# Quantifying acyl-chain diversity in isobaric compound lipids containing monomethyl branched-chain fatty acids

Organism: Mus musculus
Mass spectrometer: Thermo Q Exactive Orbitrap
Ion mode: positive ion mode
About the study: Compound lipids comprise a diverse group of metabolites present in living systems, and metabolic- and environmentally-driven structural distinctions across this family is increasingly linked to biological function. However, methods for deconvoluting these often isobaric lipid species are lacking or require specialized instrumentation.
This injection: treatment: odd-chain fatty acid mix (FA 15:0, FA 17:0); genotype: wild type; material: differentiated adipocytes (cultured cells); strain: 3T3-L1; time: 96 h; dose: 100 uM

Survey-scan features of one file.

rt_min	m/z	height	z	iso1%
25.71	1700.4833	3.1e5	-	-
25.73	450.3572	1.7e6	1	33
25.73	413.2657	1.5e6	1	31
25.73	917.7585	9.6e5	1	66
25.73	1672.4574	3.5e5	1	113
25.73	943.7712	3.4e5	-	-
25.73	495.4403	3.2e5	-	-
25.73	1724.4907	2.9e5	1	144
25.74	909.7299	1.3e6	1	59
25.74	891.7429	9.4e5	1	80
25.74	887.7462	7.1e5	-	-
25.74	565.5182	6.5e5	-	-
25.74	480.3951	5.5e5	-	-
25.74	780.7063	4.3e5	1	45
25.74	920.8113	2.8e5	1	78
25.76	930.8475	2.3e6	1	73
25.76	972.8944	2.1e6	1	83
25.76	929.8315	6.3e5	-	-
25.76	813.7641	6.0e5	-	-
25.76	815.7097	5.8e5	1	47
25.76	956.8612	5.8e5	1	71
25.76	942.8456	5.6e5	1	57
25.76	970.8791	5.4e5	1	68
25.76	819.7281	5.3e5	-	-
25.76	1699.4809	4.8e5	-	-
25.76	448.3499	4.6e5	-	-
25.76	752.7122	3.8e5	-	-
25.76	617.5500	3.8e5	-	-
25.77	1738.5072	8.1e5	1	139
25.77	953.8319	6.3e5	1	66
25.79	950.8162	2.5e6	1	57
25.79	603.5341	2.3e6	1	43
25.79	611.5391	4.5e5	-	-
25.79	925.6983	3.9e5	-	-
25.79	534.4516	3.0e5	-	-
25.80	845.7591	9.8e5	-	-
25.82	832.7751	2.5e6	1	54
25.82	1707.5360	6.7e5	-	-
25.82	899.7453	5.1e5	-	-
25.83	562.5272	8.7e5	-	-
25.83	549.5225	7.5e5	-	-
25.83	215.6949	6.4e5	2	29
25.84	862.8555	3.0e6	-	-
25.84	565.5078	1.3e6	-	-
25.84	561.5234	1.3e6	-	-
25.84	862.9207	7.1e5	-	-
25.84	590.4259	4.0e5	-	-
25.84	215.9457	3.7e5	-	-
25.86	1681.5206	8.7e5	1	107
25.86	907.7978	6.9e5	-	-
25.86	448.2897	3.2e5	-	-
25.87	591.5343	3.1e6	1	53
25.87	819.7426	1.2e6	-	-
25.87	547.5073	4.6e5	-	-
25.89	873.7299	6.8e5	-	-
25.89	209.4419	5.3e5	-	-
25.89	851.7471	4.8e5	-	-
25.90	1655.5044	1.7e6	1	143
25.90	523.5077	1.7e6	1	42
25.90	209.1911	9.7e5	2	27
25.90	1683.5248	7.1e5	-	-
25.90	664.4567	5.1e5	-	-
25.92	533.4927	7.6e5	-	-
25.93	502.3734	3.1e5	-	-
25.94	1629.4893	1.2e6	1	118
25.94	841.7890	1.1e6	-	-
25.94	678.4785	4.7e5	-	-
25.96	880.7760	2.8e6	1	61
25.96	547.4717	1.0e6	1	29
25.96	789.7330	9.4e5	-	-
25.96	623.5029	6.5e5	-	-
25.97	523.4717	2.2e6	1	46
25.97	831.6843	2.1e6	1	51
25.97	1608.4298	1.8e6	1	133
25.97	882.7873	1.6e6	-	-
25.97	561.4874	1.5e6	1	26
25.97	521.4926	1.5e6	-	-
25.97	844.7726	9.5e5	-	-
25.97	792.7072	9.1e5	-	-
25.97	793.7111	8.3e5	-	-
25.97	879.7414	7.8e5	1	35
25.97	1603.4725	6.9e5	1	118
25.97	313.2732	5.5e5	-	-
25.97	202.6871	5.3e5	-	-
25.97	908.8073	5.1e5	-	-
25.97	834.7892	4.7e5	-	-
25.97	766.6899	4.3e5	-	-
25.97	272.1849	3.1e5	-	-
25.99	763.7162	1.1e6	1	56
25.99	806.7233	1.0e6	1	49
25.99	894.7559	1.0e6	-	-
26.00	510.4958	1.3e6	-	-
26.00	790.7361	4.8e5	-	-
26.00	534.4508	3.6e5	-	-
26.02	912.8004	1.0e6	1	86
26.03	522.4959	6.1e5	-	-
26.03	786.7016	5.0e5	-	-
26.03	433.3305	3.0e5	-	-
26.04	535.4729	2.9e6	1	34
26.04	856.7783	9.2e5	1	71
26.04	521.4563	7.7e5	-	-
26.04	511.4989	3.8e5	-	-
26.04	435.3211	3.7e5	-	-
26.06	952.8317	2.6e6	1	67
26.06	754.7277	1.4e6	1	57
26.06	507.4767	1.3e6	1	42
26.06	495.4765	9.7e5	1	28
26.06	509.4566	6.4e5	-	-
26.06	785.6980	5.9e5	-	-
26.06	919.7738	4.5e5	1	82
26.06	797.6996	4.4e5	1	62
26.06	1700.4911	3.6e5	1	131
26.06	422.3261	3.2e5	-	-
26.07	450.3573	1.8e6	1	34
26.07	413.2658	1.7e6	1	33
26.07	481.4609	8.2e5	1	45
26.07	931.7746	8.0e5	1	63
26.07	934.8224	5.8e5	1	72
26.07	240.2682	4.1e5	-	-
26.07	737.7009	3.5e5	1	59
26.09	923.7459	1.2e6	1	62
26.09	537.5227	1.1e6	1	36
26.09	901.7628	4.8e5	-	-
26.09	1726.5058	3.1e5	1	72
26.10	958.8790	3.1e6	1	53
26.10	944.8632	2.2e6	1	71
26.10	766.7279	8.5e5	1	47
26.10	830.7612	3.8e5	1	77
26.10	466.3797	2.8e5	-	-
26.12	972.8949	2.9e6	1	69
26.12	986.9105	2.3e6	1	78
26.12	942.8437	5.1e5	1	88
26.13	905.7552	1.2e6	1	47
26.13	1766.5383	8.8e5	1	135
26.13	829.7254	5.8e5	-	-
26.13	956.8624	4.7e5	1	46
26.13	520.4360	3.2e5	-	-
26.15	820.7381	2.7e6	-	-
26.15	917.8320	1.4e6	-	-
26.15	827.7814	5.6e5	-	-
26.15	970.8777	4.5e5	-	-
26.15	939.7149	3.1e5	-	-
26.16	832.7390	5.1e5	-	-
26.16	854.7663	3.8e5	-	-
26.17	1740.5245	2.9e6	1	102
26.17	897.7300	2.7e6	1	61
26.17	1736.5719	6.9e5	-	-
26.17	859.7745	6.8e5	-	-
26.19	808.7379	1.8e6	-	-
26.19	807.7259	9.0e5	-	-
26.19	819.7269	8.7e5	-	-
26.19	913.7616	6.8e5	1	70
26.19	861.7755	5.8e5	-	-
26.20	846.7903	1.5e6	1	46
26.20	877.6890	8.5e5	-	-
26.20	589.5187	8.2e5	-	-
26.20	606.5528	6.1e5	-	-
26.20	219.1989	6.0e5	-	-
26.20	219.4497	3.2e5	-	-
26.20	634.4516	3.1e5	-	-
26.20	458.3476	3.1e5	-	-
26.22	938.8157	8.1e5	-	-
26.22	625.5189	4.4e5	-	-
26.23	940.8306	8.5e5	1	80
26.23	1709.5478	6.5e5	1	153
26.23	609.5242	3.5e5	-	-
26.25	591.5345	2.2e6	1	49
26.25	605.5497	1.5e6	-	-
26.25	833.7575	1.4e6	-	-
26.25	212.6950	1.1e6	-	-
26.25	887.7453	1.0e6	-	-
26.25	561.5236	9.8e5	-	-
26.25	212.9456	5.9e5	-	-
26.25	575.5393	5.5e5	-	-
26.26	1683.5360	2.1e6	1	110
26.26	865.7628	1.0e6	1	43
26.26	547.5078	9.6e5	-	-
26.26	939.8206	7.6e5	-	-
26.26	599.5034	5.1e5	-	-
26.27	537.5234	2.4e6	1	51
26.27	818.7237	1.4e6	-	-
26.27	803.7486	1.0e6	1	42
26.27	793.7120	9.2e5	-	-
26.27	807.7263	9.1e5	-	-
26.27	663.4535	8.3e5	-	-
26.27	732.5529	7.0e5	-	-
26.27	780.7063	6.7e5	-	-
26.29	858.7492	1.1e6	-	-
26.29	888.7511	8.1e5	-	-
26.32	576.5067	1.1e6	-	-
26.33	579.5308	3.1e6	1	45
26.33	565.5186	3.0e6	1	46
26.33	537.4876	2.6e6	1	33
26.33	1657.5208	1.6e6	1	87
26.33	855.8047	8.6e5	-	-
26.33	206.1912	7.2e5	-	-
26.33	973.8967	4.0e5	-	-
26.33	206.4420	3.8e5	-	-
26.35	1631.5070	1.2e6	1	150
26.38	575.5029	2.8e6	-	-
26.38	777.7321	2.0e6	1	57
26.38	858.7897	1.2e6	-	-
26.38	547.4720	3.6e5	-	-
26.38	893.7578	3.4e5	-	-
26.39	535.4730	1.1e6	1	39
26.39	966.8469	3.6e5	1	70
26.39	936.8383	3.0e5	-	-
26.40	810.7539	2.8e6	1	53
26.40	821.7422	2.7e6	-	-
26.40	808.7374	2.6e6	-	-
26.40	846.7531	2.4e6	1	51
26.40	845.6989	2.4e6	1	64
26.40	870.7943	1.0e6	1	62
26.40	780.7058	7.3e5	1	68
26.40	797.7405	6.8e5	-	-
26.40	1606.4461	4.0e5	-	-
26.40	804.7076	3.8e5	-	-
26.40	761.5880	3.4e5	-	-
26.40	823.7937	3.0e5	-	-
26.42	794.7228	2.2e6	1	61
26.42	832.7358	1.3e6	-	-
26.42	883.7597	4.6e5	-	-
26.42	782.7207	4.5e5	-	-
26.42	1677.4926	3.3e5	1	69
26.43	799.7147	1.0e6	1	68
26.43	897.7268	4.2e5	1	62
26.43	887.6843	2.8e5	-	-
26.45	509.4924	2.6e6	1	36
26.45	495.4766	2.1e6	1	36
26.45	811.7150	8.5e5	1	63
26.45	751.7172	8.3e5	1	53
26.46	240.2683	1.2e6	1	21
26.46	773.6986	6.0e5	1	50
26.46	933.7885	4.1e5	-	-
26.46	509.4571	3.8e5	1	40
26.46	848.8059	2.9e5	-	-
26.46	1000.9257	2.8e5	1	88
26.49	780.7435	2.2e6	1	55
26.49	523.4727	2.2e6	1	41
26.49	921.7886	1.3e6	1	64
26.49	944.8619	8.5e5	1	65
26.49	915.7773	7.5e5	1	58
26.49	986.9103	5.2e5	1	75
26.49	844.7787	5.1e5	1	60
26.49	958.8796	5.0e5	1	60
26.49	551.5381	3.5e5	1	37
26.49	937.7604	2.9e5	-	-
26.50	413.2658	3.0e6	1	25
26.50	940.8315	1.9e6	1	66
26.50	942.8451	1.2e6	-	-
26.50	843.7409	8.9e5	-	-
26.50	785.6985	3.4e5	1	66
26.52	919.7739	3.9e5	1	61
26.53	617.5497	3.9e5	1	50
26.55	911.7473	1.8e6	1	63
26.55	603.5344	1.5e6	1	40
26.55	867.7779	1.3e6	1	58
26.55	955.8501	6.4e5	-	-
26.55	913.8364	4.2e5	-	-
26.55	963.7596	3.3e5	1	50
26.55	927.7770	2.9e5	-	-
26.56	860.8067	3.1e6	1	66
26.56	537.5234	2.0e6	1	35
26.56	922.8222	1.4e6	1	67
26.56	1768.5555	7.9e5	1	123
26.56	611.5398	5.6e5	1	39
26.56	843.7796	3.4e5	-	-
26.58	810.7523	2.8e6	-	-
26.58	863.7882	2.5e6	-	-
26.58	889.7619	1.3e6	-	-
26.58	589.5546	9.7e5	1	41
26.58	764.6763	3.3e5	-	-
26.59	954.8458	1.0e6	-	-
26.59	575.5394	3.7e5	-	-
26.61	1742.5401	1.3e6	1	113
26.61	760.5847	9.2e5	-	-
26.61	732.5537	7.4e5	-	-
26.61	746.5678	5.4e5	-	-
26.62	846.7544	2.8e6	-	-
26.62	818.7234	2.3e6	-	-
26.62	806.7232	2.3e6	1	49
26.62	796.7374	1.8e6	-	-
26.62	792.7069	1.8e6	1	59
26.62	832.7387	1.3e6	-	-
26.62	860.7695	1.1e6	-	-
26.62	872.7659	9.8e5	-	-
26.62	369.3509	3.2e5	-	-
26.62	937.7430	3.0e5	1	88
26.63	952.8318	4.3e5	1	94
26.65	1716.5238	3.1e6	1	118
26.65	885.7306	3.1e6	1	53
26.65	561.5237	3.1e6	1	41
26.65	817.7643	1.8e6	-	-
26.65	605.5501	1.4e6	1	50
26.65	1711.5674	7.4e5	1	102
26.65	904.8703	6.7e5	1	60
26.65	216.1989	4.7e5	2	26
26.65	1686.5149	4.5e5	1	95
26.65	216.4497	2.9e5	-	-
26.66	551.5384	9.7e5	-	-
26.66	901.7610	7.2e5	1	48
26.66	862.8218	6.5e5	1	61
26.66	927.7138	4.7e5	1	59
26.66	918.8853	3.3e5	1	67
26.68	879.7771	4.2e5	-	-
26.69	832.7393	2.3e6	-	-
26.69	888.8010	2.3e6	1	69
26.69	780.7072	2.1e6	1	52
26.69	782.7218	1.5e6	-	-
26.69	760.5839	1.4e6	-	-
26.69	766.6910	1.3e6	-	-
26.69	855.7418	1.2e6	-	-
26.69	818.7675	1.2e6	1	24
26.69	663.4533	1.2e6	1	60
26.69	750.5585	6.0e5	-	-
26.69	565.5659	4.2e5	-	-
26.69	873.7700	4.1e5	-	-
26.69	638.6548	3.6e5	-	-
26.69	699.5959	2.9e5	-	-
26.71	589.5188	9.9e5	1	42
26.71	593.5492	6.5e5	1	34
26.71	1685.5547	4.4e5	1	108
26.71	552.5424	3.8e5	-	-
26.72	549.5231	2.8e6	1	40
26.72	1690.5091	1.8e6	1	120
26.72	872.8050	1.2e6	1	61
26.72	839.8544	8.2e5	-	-
26.72	869.8207	6.8e5	-	-
26.72	1661.5076	4.9e5	1	66
26.72	907.7713	3.8e5	-	-
26.74	579.5345	2.1e6	1	43
26.74	1664.4928	1.8e6	1	119
26.74	839.7043	1.1e6	1	34
26.74	209.6950	3.3e5	-	-
26.75	859.7147	2.3e6	1	52
26.75	1659.5369	4.3e5	-	-
26.76	878.8532	1.1e6	1	60
26.76	807.7259	9.2e5	-	-
26.76	627.5342	2.8e5	-	-
26.78	837.8088	1.1e6	-	-
26.78	1634.4825	8.0e5	1	113
26.78	521.4924	5.6e5	1	44
26.78	911.7296	3.0e5	1	68
26.78	901.6992	3.0e5	1	69
26.79	892.8693	7.6e5	1	68
26.79	850.8214	7.3e5	1	60
26.81	535.4734	3.4e5	1	39
26.82	814.7338	1.8e6	1	30
26.82	943.8504	8.9e5	-	-
26.82	825.7300	7.6e5	1	57
26.82	829.7034	3.9e5	-	-
26.82	1074.9627	3.4e5	1	85
26.84	824.8056	6.0e5	1	53
26.85	765.7326	2.0e6	1	62
26.87	787.7145	2.2e6	1	57
26.87	523.4728	1.7e6	1	36
26.87	924.8374	1.2e6	1	69
26.87	935.8038	1.1e6	1	54
26.87	858.7920	9.4e5	1	59
26.87	852.8365	6.0e5	1	65
26.87	429.2397	4.9e5	1	26
26.87	986.9111	4.0e5	1	69
26.87	601.5185	3.9e5	1	60
26.87	1000.9256	3.6e5	1	68
26.88	956.8632	1.0e6	1	70
26.88	240.2682	6.0e5	1	16
26.88	866.8533	4.6e5	1	70
26.88	972.8948	3.7e5	-	-
26.89	955.8514	5.6e5	-	-
26.89	799.7147	4.7e5	1	71
26.91	928.8319	2.4e6	1	57
26.91	855.8104	3.6e5	-	-
26.91	933.7870	2.9e5	1	41
26.94	988.9263	2.5e6	1	65
26.94	960.8949	2.5e6	1	69
26.94	946.8790	2.1e6	1	80
26.94	925.7618	1.4e6	1	73
26.95	974.9109	3.1e6	1	68
26.95	874.8229	1.1e6	1	66
26.95	1796.5866	4.1e5	1	133
26.95	926.8479	3.2e5	1	44
26.95	967.7450	2.9e5	1	89
26.97	836.7690	2.2e6	1	44
26.97	903.7772	6.1e5	-	-
26.97	552.5421	3.7e5	-	-
26.98	862.7839	1.3e6	-	-
26.98	835.7571	7.3e5	-	-
26.98	936.8378	7.0e5	1	69
27.00	575.5394	1.1e6	1	47
27.00	818.7240	8.6e5	-	-
27.00	589.5550	8.2e5	1	45
27.00	1770.5699	7.2e5	1	124
27.01	900.7493	1.6e6	-	-
27.01	913.8390	6.1e5	-	-
27.01	1739.6002	3.0e5	1	122
27.02	1744.5562	1.9e6	1	148
27.02	941.7293	5.3e5	1	67
27.02	951.7579	4.1e5	-	-
27.04	591.5342	1.7e6	1	36
27.04	853.7628	8.3e5	1	70
